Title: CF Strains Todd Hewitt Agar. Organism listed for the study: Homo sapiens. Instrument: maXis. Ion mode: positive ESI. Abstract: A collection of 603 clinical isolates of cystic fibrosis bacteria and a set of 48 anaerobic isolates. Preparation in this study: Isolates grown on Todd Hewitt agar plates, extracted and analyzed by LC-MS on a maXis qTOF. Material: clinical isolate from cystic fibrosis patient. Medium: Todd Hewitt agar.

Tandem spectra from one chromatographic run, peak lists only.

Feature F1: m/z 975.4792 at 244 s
# INTENSE (> 30 %)
975.4761, 650.2764, 714.3769, 229.1575, 530.2985, 860.4109, 699.3692
# MODERATE (10–30 %)
470.2559, 244.1286, 861.4167, 440.2414, 365.2185, 510.1966, 360.1856, 326.2107, 318.1250, 633.2694, 84.0855, 211.1481, 457.2534, 651.2825, 582.2747, 600.3579, 700.3938, 552.2775, 336.1405, 590.3074, 147.0482

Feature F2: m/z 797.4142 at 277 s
# INTENSE (> 30 %)
344.1810
# MODERATE (10–30 %)
229.1507, 326.1653, 345.1865, 227.1000, 471.2302, 187.8720, 244.1275, 588.3007, 314.1767, 245.1238, 529.8000, 569.2338, 389.1494, 388.2127, 280.1848, 239.1373, 199.1451, 351.4061, 191.0955, 512.3030, 112.0908, 201.1296, 213.1212, 293.2137, 408.1884, 534.7854, 116.0741

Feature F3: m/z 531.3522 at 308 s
# INTENSE (> 30 %)
531.3536
# MODERATE (10–30 %)
116.0698, 235.1172, 424.1866, 191.1287, 386.1596, 102.0586, 313.9727, 339.1763, 407.6711, 130.9991, 448.1318, 110.0754, 80.9472, 154.0852, 218.1379, 230.1566, 362.9932, 173.0959, 224.0555, 127.0883, 224.0823, 378.9858, 143.8263, 315.9308, 133.0595, 188.1212, 229.1578

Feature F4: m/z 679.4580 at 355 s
# INTENSE (> 30 %)
679.4587
# FAINT (≤ 10 %)
430.9149, 151.0035, 259.0721, 382.7402, 438.0378, 395.3142, 309.1682, 579.0001, 208.1026, 295.1875, 550.1141, 213.1223, 446.2683, 253.0662, 292.2133, 339.1864, 449.8914, 292.9274, 353.9704, 391.9657, 556.9754, 175.1362, 479.0118, 188.9577, 298.1458, 289.0920, 363.0679

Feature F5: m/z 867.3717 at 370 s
# INTENSE (> 30 %)
453.1665, 454.1704
# MODERATE (10–30 %)
455.1691
# FAINT (≤ 10 %)
437.1923, 456.1692

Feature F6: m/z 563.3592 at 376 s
# INTENSE (> 30 %)
294.1833, 292.1658
# MODERATE (10–30 %)
136.0778, 356.4359, 104.0531, 143.0927, 208.0024, 237.2215, 293.1706, 443.9664, 295.1812, 207.0745, 250.9048, 151.0109, 403.9460, 316.0644, 295.1433, 237.1370, 291.2018, 295.0819, 465.1478, 518.2050, 268.1284
# FAINT (≤ 10 %)
289.1598, 306.9250, 442.0121, 87.8675, 305.2972

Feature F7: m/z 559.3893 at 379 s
# INTENSE (> 30 %)
272.2019, 288.1937, 270.1857
# MODERATE (10–30 %)
289.1968, 273.2030, 292.1642, 294.1822, 271.1843
# FAINT (≤ 10 %)
110.8735, 350.0922, 205.9922, 190.0720, 266.9183, 176.9195, 251.8728, 500.4003, 131.0082, 325.7259, 438.7047, 468.2104, 273.2440, 220.9419, 462.1992, 292.0713, 295.1131, 319.0797, 110.0753, 290.1956

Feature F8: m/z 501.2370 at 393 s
# INTENSE (> 30 %)
335.1524, 409.1915, 353.1622
# MODERATE (10–30 %)
336.1526, 317.1408, 323.1613, 318.1481, 411.1835, 149.0072, 410.1873, 82.0040, 316.0469, 324.9940, 475.1982, 354.2364, 355.1724, 334.9167
# FAINT (≤ 10 %)
138.1238, 175.1416, 412.9818, 118.0894, 434.1526, 439.2332, 297.0077, 434.9897, 339.1611, 340.0953, 313.1063

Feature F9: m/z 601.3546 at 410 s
# INTENSE (> 30 %)
601.3531, 357.1866
# MODERATE (10–30 %)
211.1339, 358.1946, 311.3117, 240.9268, 316.2451, 349.3143, 139.1093, 170.1581, 487.6969, 565.2360, 327.3355, 187.0585, 171.1423, 204.1161, 139.0695, 403.0361, 413.2367, 229.1696, 298.1979, 149.0146, 591.9692, 457.1952, 157.1303, 407.2735, 538.8759, 186.1296

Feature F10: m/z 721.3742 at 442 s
# INTENSE (> 30 %)
525.2260, 526.2336, 719.4895
# MODERATE (10–30 %)
721.3699, 551.2461, 447.9590, 586.1746, 139.0882, 140.0652, 472.8286, 681.0942, 405.2221, 447.0843, 149.0122, 247.2064, 276.8243, 595.0009, 130.9945, 561.6498, 133.0869, 251.0516, 609.4652, 395.9240, 89.0586, 390.9518, 347.0710, 273.2243, 524.7380

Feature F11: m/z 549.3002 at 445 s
# INTENSE (> 30 %)
379.1710
# MODERATE (10–30 %)
380.1724, 443.3343
# FAINT (≤ 10 %)
251.1822, 256.1530, 215.0920, 133.0892, 81.0670, 104.9921, 279.1609, 353.2122, 380.1357, 434.1115, 450.3687, 249.1667, 392.9155, 209.1193, 135.1196, 236.2014, 275.1564, 311.0836, 549.2982, 381.1642, 233.1196, 291.2394, 382.0179, 297.1895, 379.2220

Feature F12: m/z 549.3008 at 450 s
# INTENSE (> 30 %)
379.1707
# MODERATE (10–30 %)
233.1105, 104.9910, 549.3055, 380.1777
# FAINT (≤ 10 %)
530.4865, 149.0258, 96.0728, 185.1599, 385.2263, 353.3542, 358.1310, 165.0547, 259.2006, 166.8756, 348.2756, 480.2274, 378.4130, 449.8206, 273.1651, 398.3048, 367.1444, 244.1031, 268.0799, 547.0469, 270.1801, 133.0823, 319.2234

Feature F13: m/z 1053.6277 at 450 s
# INTENSE (> 30 %)
549.3018, 550.3043
# MODERATE (10–30 %)
544.2865
# FAINT (≤ 10 %)
551.3007, 561.2938, 379.1679, 85.0287, 111.0389, 319.2252, 544.7617, 779.1442, 549.3839, 359.1776, 902.9532, 548.1773, 555.3263, 233.1257, 548.9362, 1031.1581, 395.1570, 467.5008, 550.4324, 196.0685, 414.3042, 455.2907, 564.3100, 997.4396, 489.0632

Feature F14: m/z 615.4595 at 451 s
# INTENSE (> 30 %)
319.2216
# MODERATE (10–30 %)
320.2322, 379.1684, 380.1756, 313.9760, 373.1452, 323.2513, 339.1688
# FAINT (≤ 10 %)
496.1048, 168.1440, 322.1835, 252.1252, 313.2684, 328.3285, 387.3243, 543.2826, 508.2349, 550.3438, 114.0865, 246.0419, 315.1819, 349.3114, 549.3462, 449.1715, 453.9789, 140.0346, 171.0721, 606.3283

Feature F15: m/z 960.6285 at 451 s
# INTENSE (> 30 %)
455.3014
# MODERATE (10–30 %)
456.3039, 527.3162, 528.3313, 456.3667, 549.3160, 456.1756, 455.2462, 373.2604
# FAINT (≤ 10 %)
561.2874, 417.3080, 455.3904, 543.3614, 543.2806, 923.4379, 721.1740, 453.3988, 414.0696, 467.2301, 454.8943, 630.4462, 307.1308, 693.2621, 803.4633, 190.8016, 529.3188, 829.3007, 318.1428

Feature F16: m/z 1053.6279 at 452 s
# INTENSE (> 30 %)
549.3010
# MODERATE (10–30 %)
550.3011, 549.3554, 455.2855, 551.3258, 280.1250, 751.3303, 171.1319, 224.8952
# FAINT (≤ 10 %)
564.2957, 279.2672, 549.1985, 1020.0424, 423.2048, 719.1947, 817.3904, 835.7707, 527.3035, 338.1261, 380.1590, 995.0237, 485.4166, 687.4330, 379.1652, 369.2996, 528.3137, 584.2988, 621.1913

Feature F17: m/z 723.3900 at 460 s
# INTENSE (> 30 %)
525.2258, 723.3911
# MODERATE (10–30 %)
553.2600, 526.2285, 685.4315
# FAINT (≤ 10 %)
527.2455, 104.9779, 419.9762, 269.1844, 527.9350, 460.3887, 177.0133, 177.0464, 352.3162, 368.3491, 501.2365, 431.1840, 551.3167, 440.3508, 201.0095, 609.2885, 686.4536, 596.0535, 703.4377, 403.0759, 479.2260, 543.2594, 333.2166

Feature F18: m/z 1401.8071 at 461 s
# INTENSE (> 30 %)
723.3872, 724.3956
# MODERATE (10–30 %)
725.3965, 701.4025, 724.5573
# FAINT (≤ 10 %)
719.3494, 717.3757, 723.1720, 718.4219, 701.4543, 1398.3008, 241.0718, 702.4172, 718.3766, 525.2709, 569.2745, 592.8062, 1401.8094, 537.2434, 239.2634, 387.3204, 525.2344, 726.4527, 743.2605, 749.5551, 723.1238, 717.3876, 820.5707

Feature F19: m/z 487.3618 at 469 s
# INTENSE (> 30 %)
487.3605
# MODERATE (10–30 %)
243.9535, 339.0070, 235.1420, 259.0721, 137.0557, 325.0581, 485.4379, 110.9298, 242.2797, 411.2823, 246.1443
# FAINT (≤ 10 %)
122.1085, 349.1324, 149.0119, 176.0634, 376.2498, 485.7969, 283.2608, 281.6971, 351.2640, 352.1513, 183.0502, 369.1194, 407.2045, 337.1538, 345.8233, 448.3831

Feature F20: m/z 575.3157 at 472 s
# INTENSE (> 30 %)
379.1707, 380.1712
# MODERATE (10–30 %)
575.3156, 104.9942, 216.1020, 233.1127, 223.1517, 149.0559
# FAINT (≤ 10 %)
217.1993, 129.0542, 572.3953, 381.1691, 507.1869, 289.1941, 417.7346, 382.3834, 184.1281, 295.0140, 505.2547, 117.9556, 130.9968, 311.2522, 178.9853, 361.1471, 234.1146, 513.3615, 123.0089, 244.8989

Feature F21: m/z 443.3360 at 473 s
# INTENSE (> 30 %)
443.3351
# MODERATE (10–30 %)
341.3290, 440.4052, 340.3136, 110.0795
# FAINT (≤ 10 %)
324.1527, 253.1816, 330.1141, 404.0825, 135.9644, 215.0921, 102.0915, 301.1438, 407.7432, 179.1396, 441.4169, 184.1766, 339.0847, 135.1197, 199.0695, 311.2943, 343.1749, 134.0611, 151.0771, 284.2680, 335.8418, 301.3059, 283.2631

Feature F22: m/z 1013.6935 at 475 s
# INTENSE (> 30 %)
685.4324, 686.4430
# MODERATE (10–30 %)
481.3077, 355.2850, 608.2878, 703.3428, 194.0196, 553.3409, 481.3409, 687.4528, 714.4153, 485.2108, 349.2371, 575.3084, 349.2705, 805.1545, 349.6942, 548.2657, 684.9958, 487.3852, 588.4821, 686.5472, 177.0728, 482.3163, 210.0979, 461.2037, 552.2060, 433.2462

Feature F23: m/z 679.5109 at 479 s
# INTENSE (> 30 %)
351.2511
# MODERATE (10–30 %)
352.2508, 551.3249, 663.4528, 607.3899, 664.4579, 321.0964, 147.1159, 553.3423, 293.1256, 247.2003, 348.2054, 385.2188, 134.9465, 495.2699, 496.2926, 533.3207, 677.4266, 177.1074, 607.2592
# FAINT (≤ 10 %)
552.3234, 230.2484, 476.3108, 423.0294, 567.3084, 233.1138, 317.1404, 479.2481

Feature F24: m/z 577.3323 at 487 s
# INTENSE (> 30 %)
379.1706, 380.1694
# MODERATE (10–30 %)
407.2042, 233.1132, 100.8500
# FAINT (≤ 10 %)
408.2146, 577.3272, 77.0148, 234.1205, 570.7222, 159.0824, 325.9052, 304.1524, 251.1602, 149.0171, 243.1412, 261.1501, 556.4981, 401.0988, 244.1528, 123.1169, 463.3365, 408.0441, 307.0786, 137.1282, 192.8611, 247.0001, 371.2544

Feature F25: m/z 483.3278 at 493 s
# INTENSE (> 30 %)
483.3279
# MODERATE (10–30 %)
295.1826, 119.1156, 86.0933, 155.0638, 267.1627, 300.0475, 420.4202, 228.2405, 230.1335, 178.8070, 301.0677, 285.1715, 163.1067, 223.0578, 311.2975, 316.3369, 164.9168, 167.0502, 245.0605, 371.2275
# FAINT (≤ 10 %)
225.0353, 481.2609, 140.0675, 211.1307, 227.1606, 283.0404, 244.9049

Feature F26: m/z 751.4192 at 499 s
# INTENSE (> 30 %)
553.2608, 751.4258, 581.2995
# MODERATE (10–30 %)
554.2582, 245.1040, 525.2228, 686.4374, 107.9664, 421.2255, 251.0585, 256.2006, 553.3507, 421.1622, 352.9767, 664.5572, 749.6417, 408.1924, 445.2825, 423.2010, 582.3181, 677.4306, 694.3978, 442.3008, 368.3466, 555.2592, 387.2223, 423.1677, 721.8409

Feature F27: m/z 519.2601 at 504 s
# INTENSE (> 30 %)
519.2584
# MODERATE (10–30 %)
363.1715, 364.1771, 307.1122, 251.0415, 517.3527, 251.0631, 120.0853, 279.1478, 187.0556, 307.1867, 252.0590, 215.0658, 184.8868
# FAINT (≤ 10 %)
256.0196, 404.7981, 419.2377, 424.2198, 358.1725, 309.1199, 363.3150, 353.2535, 336.2609, 213.0880, 420.2330, 461.3234, 353.1336, 516.4785

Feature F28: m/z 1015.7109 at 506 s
# INTENSE (> 30 %)
685.4343, 686.4376
# MODERATE (10–30 %)
687.4452
# FAINT (≤ 10 %)
353.2642, 612.3199, 162.0523, 520.2576, 686.5190, 362.9134, 687.0327, 703.4484, 363.1823, 356.9508, 688.4382, 669.2140, 353.3161, 668.3246, 687.5408, 362.2585, 578.5087, 219.1372, 547.4887, 653.2602

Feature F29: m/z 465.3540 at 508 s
# INTENSE (> 30 %)
465.3517, 368.3521
# MODERATE (10–30 %)
311.2928, 328.3210, 369.3582, 353.2218, 311.3313, 86.1063, 184.9505
# FAINT (≤ 10 %)
277.1022, 135.0156, 258.0337, 85.0617, 299.0877, 386.2945, 184.1663, 121.1047, 307.1483, 312.3018, 247.1313, 133.1030, 463.3692, 289.2379, 123.1114, 267.2733, 316.2380, 329.3559, 406.3353

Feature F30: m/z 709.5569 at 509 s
# INTENSE (> 30 %)
353.2648, 379.2786
# MODERATE (10–30 %)
380.2833, 354.2739, 663.4666, 378.3297, 663.4308, 551.3292, 352.2304, 353.1861
# FAINT (≤ 10 %)
648.4017, 209.1165, 189.0692, 226.0415, 497.2788, 609.3997, 282.8165, 378.2309, 419.2229, 137.1375, 278.2516, 379.8412, 260.9060, 351.8245, 313.2051, 377.2914, 593.3678, 282.9302

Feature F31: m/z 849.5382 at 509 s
# INTENSE (> 30 %)
519.2596, 520.2660
# MODERATE (10–30 %)
193.1511, 274.9850, 516.3428, 521.2627, 522.2745, 538.2207, 189.0729, 550.4930, 363.1672
# FAINT (≤ 10 %)
296.3402, 155.0762, 528.0583, 185.1085, 293.2343, 379.2812, 406.4314, 502.9960, 180.0587, 408.2481, 537.2634, 374.8367, 381.0977, 404.2742, 483.2948, 497.2907, 729.5583

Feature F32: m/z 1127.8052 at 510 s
# INTENSE (> 30 %)
465.3551, 466.3588
# MODERATE (10–30 %)
467.3628
# FAINT (≤ 10 %)
468.4390, 685.4459, 465.4580, 687.4368, 619.3318, 686.4433, 457.7181, 463.1525, 348.7469, 400.7405, 214.9667, 354.2592, 466.4251, 469.4476, 431.2170, 591.0940, 346.9154, 458.4244, 462.5623, 353.2616, 426.1134, 468.3939, 660.7606, 691.1334, 459.4934

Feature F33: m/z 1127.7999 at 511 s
# INTENSE (> 30 %)
465.3561
# MODERATE (10–30 %)
466.3591, 468.4354
# FAINT (≤ 10 %)
467.3606, 468.3695, 1037.0842, 355.2477, 469.3596, 464.2228

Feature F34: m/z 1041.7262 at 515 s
# INTENSE (> 30 %)
685.4324, 686.4398
# MODERATE (10–30 %)
687.4371
# FAINT (≤ 10 %)
383.2796, 378.3300, 379.2831, 378.3024, 377.3051, 683.0206, 356.1888, 597.3629, 686.3549, 520.2714, 682.1221, 685.2095, 472.9152, 581.3668, 670.6343, 534.1885, 538.0641, 589.3652, 782.0548, 627.7191, 548.2753, 514.0553, 690.3327, 376.2160, 704.4593

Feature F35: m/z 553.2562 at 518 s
# INTENSE (> 30 %)
553.2507
# MODERATE (10–30 %)
550.6274, 551.4753, 369.4370, 266.2601, 305.0716, 239.9803, 326.0593, 391.1873, 419.1797, 213.0907, 338.3087, 420.0818, 551.6325, 244.1277, 331.2343, 133.0868, 286.0247
# FAINT (≤ 10 %)
196.0266, 76.0773, 168.0125, 443.2964, 513.2798, 195.1009, 205.1168, 266.2893, 282.2750, 305.2209

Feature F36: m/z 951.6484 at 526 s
# INTENSE (> 30 %)
288.1949, 286.1787
# MODERATE (10–30 %)
289.2001
# FAINT (≤ 10 %)
134.9323, 191.9482, 406.8518, 287.1813, 707.6611, 290.2043, 482.3332, 559.0184, 175.1389, 341.2289, 694.2874, 286.2700, 886.4929, 467.2896, 795.6656, 238.0010, 471.2773, 564.5143, 619.3542, 283.8300, 293.1658, 463.8495, 391.2146, 287.2328, 290.2527

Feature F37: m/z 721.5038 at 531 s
# INTENSE (> 30 %)
685.4332, 607.3882, 663.4411, 551.3419
# MODERATE (10–30 %)
686.4316, 605.3660, 552.3344, 82.9463, 261.1529, 495.2639, 608.3919, 107.1416, 664.4625, 350.2105, 198.1586, 282.2847, 719.5081, 259.9624, 489.3484, 340.3077, 453.2837, 609.4117, 685.5164, 703.4662, 495.3142, 270.1993, 315.2272, 667.2241

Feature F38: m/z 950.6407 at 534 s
# INTENSE (> 30 %)
288.1956, 286.1813, 289.1993
# MODERATE (10–30 %)
287.1822
# FAINT (≤ 10 %)
185.0356, 160.0845, 248.1419, 249.7886, 197.1166, 685.4698, 286.9470, 293.2038, 153.9421, 242.3051, 641.4504, 287.9784, 202.7806, 495.2552, 247.0314, 287.2434, 291.1345, 206.1462, 162.0473, 283.1511, 614.0923, 164.8634, 889.6996, 202.9902

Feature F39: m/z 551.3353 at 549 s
# INTENSE (> 30 %)
551.3353
# MODERATE (10–30 %)
360.2182, 107.0863, 245.1415, 548.2563, 158.0961, 286.0619, 333.2165, 382.3055, 322.3512, 383.2155, 115.0397, 378.2294, 327.2127
# FAINT (≤ 10 %)
306.2917, 339.2968, 348.9956, 395.9279, 220.1064, 232.1706, 328.1808, 221.1103, 381.2849, 415.1827, 470.9069, 243.1383, 266.0916, 369.7850

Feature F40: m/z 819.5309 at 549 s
# INTENSE (> 30 %)
685.4329, 157.0862, 686.4357
# MODERATE (10–30 %)
687.4468, 158.0868, 759.4767, 651.5692, 681.1823, 99.8999, 185.0760, 301.2023, 415.1827, 688.4390, 302.8156, 685.5197, 694.5607, 649.6626, 590.3837, 749.8762, 103.9984, 377.0144, 592.4480, 788.5444, 437.2027, 155.1104, 463.2038, 552.3415, 684.4133

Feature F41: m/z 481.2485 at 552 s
# INTENSE (> 30 %)
481.2522
# MODERATE (10–30 %)
275.0858, 216.1778, 221.0897, 213.1218, 199.0920, 288.7480, 445.9251, 181.0845, 85.1039
# FAINT (≤ 10 %)
333.1841, 199.1285, 345.2107, 424.8261, 187.0719, 323.3480, 235.0511, 211.0500, 327.2309, 425.1819, 211.9636, 281.1309, 323.2336, 451.3864, 461.0887, 111.8953, 255.1287, 479.2828

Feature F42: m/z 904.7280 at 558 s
# INTENSE (> 30 %)
242.2837, 243.2862, 663.4484
# MODERATE (10–30 %)
241.1088, 607.3835, 685.4315, 244.1775, 413.1759, 246.1450, 551.3293, 237.1547, 593.6049, 591.6933, 141.0739, 244.2987, 402.2022, 229.0672, 243.1123, 735.2447, 117.0935, 89.0586, 311.6835, 480.7371, 247.1656, 686.4534, 299.0739, 412.8043, 733.5531

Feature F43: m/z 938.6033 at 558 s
# INTENSE (> 30 %)
276.1586, 274.1791
# MODERATE (10–30 %)
272.2026, 277.1614, 272.1672, 278.1910, 279.1908, 278.1598, 275.1810, 487.2403, 685.3992, 525.3528, 181.0202, 259.1938, 273.2058, 275.1333
# FAINT (≤ 10 %)
278.2289, 220.8679, 685.2975, 188.0301, 175.0603, 423.9780, 479.2607, 417.0845, 381.2947, 406.7520, 524.3599, 274.2730

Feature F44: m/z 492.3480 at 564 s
# INTENSE (> 30 %)
492.3462, 436.2841, 490.3332, 434.2610, 380.2227
# MODERATE (10–30 %)
348.1970, 258.1854, 286.1775, 437.2941, 154.9353, 254.0863, 389.0834, 371.1553, 181.1114, 214.1109, 287.1944, 314.7589, 402.2317, 438.2930, 95.0875, 193.0795, 304.1701, 93.0573, 136.0758, 418.2715, 439.3424, 181.0900, 347.2269

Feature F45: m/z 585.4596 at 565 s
# INTENSE (> 30 %)
585.4618
# MODERATE (10–30 %)
311.3050, 368.3430, 327.3067, 142.0368, 337.3447, 275.1272, 318.2212, 357.1540, 443.3726, 299.3012, 252.8703, 582.3551, 582.4847, 172.1217, 471.2656, 302.1107
# FAINT (≤ 10 %)
240.1255, 568.5878, 486.9865, 378.2588, 392.1756, 162.0463, 307.3124, 415.1873, 301.1992, 459.3150, 430.1367

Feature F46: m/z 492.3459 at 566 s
# INTENSE (> 30 %)
492.3484, 436.2815
# MODERATE (10–30 %)
175.0620, 286.1849, 434.2666, 490.3333, 258.2188, 437.2849, 264.1267, 185.0786, 189.0755, 171.0668, 304.2909, 174.0515, 323.2689, 92.0588, 185.8881, 229.1122, 296.3160, 336.3736, 364.1866, 437.1575, 209.1049, 437.7762, 254.0985, 289.0957, 78.9440, 146.0552

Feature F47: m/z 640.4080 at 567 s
# INTENSE (> 30 %)
640.4078, 203.1279, 287.1862
# MODERATE (10–30 %)
371.1665, 185.0870, 124.0806, 87.0425, 133.0870, 276.1567, 520.9700, 638.3960, 457.2917, 313.1947, 319.2093, 476.2949, 348.1422, 201.1252, 340.1691, 145.0881, 224.0168, 282.1084, 399.2907, 115.0803, 162.0499, 617.4023, 81.0313, 533.0726, 175.1375

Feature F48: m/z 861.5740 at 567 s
# INTENSE (> 30 %)
199.1305, 685.4332
# MODERATE (10–30 %)
200.1306, 686.4360, 255.1647, 203.1176, 456.8427, 589.4232, 156.1724, 198.9854, 114.9907, 415.1627, 471.1013, 649.3236, 659.8824, 687.4178, 377.9609, 408.1768, 467.0284, 663.4567, 200.1624, 492.3662, 627.4503
# FAINT (≤ 10 %)
117.0936, 381.2997, 564.4897, 473.2482, 459.2465

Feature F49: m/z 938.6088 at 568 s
# INTENSE (> 30 %)
276.1608, 274.1807
# MODERATE (10–30 %)
277.1620, 275.1844, 278.1832, 686.4480, 175.0603, 122.9318, 272.1991
# FAINT (≤ 10 %)
427.2634, 329.0062, 301.2094, 456.8597, 273.1009, 286.8325, 276.1961, 608.7296, 936.5511, 199.1285, 273.0786, 245.9640, 274.1366, 486.6924, 265.0842, 270.1770, 274.2744, 366.7714, 904.6151

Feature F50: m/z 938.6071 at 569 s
# INTENSE (> 30 %)
276.1591, 274.1789, 277.1640
# MODERATE (10–30 %)
275.1811, 272.1626
# FAINT (≤ 10 %)
685.4317, 122.0450, 273.1724, 190.9829, 251.9705, 258.1518, 100.9099, 274.2771, 769.8829, 932.0965, 275.1288, 686.4589, 108.0863, 272.1980, 146.0711, 199.9371, 380.1862, 641.4097, 189.1549, 253.8199, 275.1499, 790.6895, 935.3768

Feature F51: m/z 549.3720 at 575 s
# INTENSE (> 30 %)
549.3712, 547.3652, 407.2763, 377.1906, 379.2436, 546.3762, 407.3578, 182.0595, 407.3257, 545.8992, 376.1735, 93.0687, 181.0871, 489.3209, 237.1465, 443.2507, 299.2494, 317.2393, 460.8794, 491.5635, 137.0700, 355.0716
# MODERATE (10–30 %)
183.0641, 293.1731, 298.3353, 493.0500, 384.2086, 171.0955
